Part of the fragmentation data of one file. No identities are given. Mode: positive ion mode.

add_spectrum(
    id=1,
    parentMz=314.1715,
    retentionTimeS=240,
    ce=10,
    peakList=[(182.1291,0.24),(314.1714,1.00)]
)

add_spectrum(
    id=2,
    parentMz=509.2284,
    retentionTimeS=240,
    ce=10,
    peakList=[(185.0917,0.01),(203.1025,0.01),(204.0870,0.03),(274.0923,0.03),(292.1026,0.02),(306.1661,0.03),(473.7091,0.01),(509.2278,1.00)]
)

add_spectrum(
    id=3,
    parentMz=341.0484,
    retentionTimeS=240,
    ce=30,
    peakList=[(70.0652,0.01),(84.0810,0.02),(114.0664,0.01),(116.0708,0.02),(162.0222,0.02),(164.0709,0.11),(164.9862,0.06),(165.0161,1.00),(165.0741,0.15),(181.0112,0.03),(182.9967,0.28),(199.0214,0.08),(201.0073,0.27),(219.0180,0.02),(225.0074,0.08),(243.0180,0.02),(341.0482,0.06)]
)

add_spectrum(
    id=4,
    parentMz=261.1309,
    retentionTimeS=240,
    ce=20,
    peakList=[(261.1311,1.00)]
)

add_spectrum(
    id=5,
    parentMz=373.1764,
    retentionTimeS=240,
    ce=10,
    peakList=[(331.9374,0.01),(373.1763,1.00)]
)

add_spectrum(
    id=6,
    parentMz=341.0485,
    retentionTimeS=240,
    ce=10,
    peakList=[(165.0161,0.20),(199.0216,0.04),(225.0073,0.02),(253.0025,0.01),(280.9975,0.03),(281.0140,0.01),(299.0081,0.01),(323.1604,0.01),(341.0484,1.00)]
)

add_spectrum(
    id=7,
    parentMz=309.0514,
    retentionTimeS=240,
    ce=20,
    peakList=[(116.9973,0.01),(136.0396,0.07),(178.2272,0.02),(201.0072,0.02),(223.0393,0.11),(241.0500,0.28),(241.9749,0.08),(242.0099,0.02),(247.0197,0.04),(249.0184,0.09),(259.0604,0.05),(264.9912,0.05),(265.0295,0.05),(265.0609,0.06),(265.1300,0.02),(266.0454,0.07),(267.0292,0.88),(281.0447,0.02),(283.0718,0.09),(284.0559,0.08),(285.0399,1.00),(290.8899,0.01),(291.0095,0.05),(303.0507,0.04),(309.0507,0.11)]
)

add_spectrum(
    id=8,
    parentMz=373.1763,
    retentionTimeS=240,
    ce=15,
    peakList=[(179.0815,0.01),(331.9379,0.01),(331.9741,0.01),(373.1762,1.00)]
)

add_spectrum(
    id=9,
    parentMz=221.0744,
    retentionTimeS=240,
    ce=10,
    peakList=[(175.0869,0.03),(178.9754,0.01),(193.0021,0.03),(221.0747,1.00)]
)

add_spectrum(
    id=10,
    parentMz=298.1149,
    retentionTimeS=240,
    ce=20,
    peakList=[(166.0726,1.00)]
)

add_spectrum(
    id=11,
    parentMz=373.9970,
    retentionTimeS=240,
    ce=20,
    peakList=[(198.1129,0.01),(234.0079,0.02),(234.9802,0.02),(252.0184,0.10),(252.9910,0.10),(270.0286,0.03),(270.9886,0.12),(271.0017,0.03),(274.9538,0.02),(284.0319,0.02),(288.9995,0.01),(292.9643,0.02),(313.9645,0.27),(331.9752,1.00),(332.9355,0.02),(345.9909,0.01),(349.9858,0.44),(350.9450,0.03),(373.9968,0.09)]
)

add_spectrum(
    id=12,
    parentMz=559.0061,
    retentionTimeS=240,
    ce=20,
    peakList=[(114.0660,0.03),(164.9876,0.04),(182.9964,0.03),(201.0068,0.03),(204.0869,0.05),(225.0072,0.08),(241.0314,0.01),(243.0174,0.03),(253.0018,0.04),(261.0068,0.02),(279.0180,0.02),(280.9971,0.29),(299.0077,0.09),(303.0176,0.15),(304.9968,0.01),(319.0901,0.03),(321.0287,0.07),(323.0072,0.08),(341.0181,1.00),(359.0287,0.40),(383.1021,0.26),(479.0496,0.09)]
)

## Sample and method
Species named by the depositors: Homo sapiens
Title: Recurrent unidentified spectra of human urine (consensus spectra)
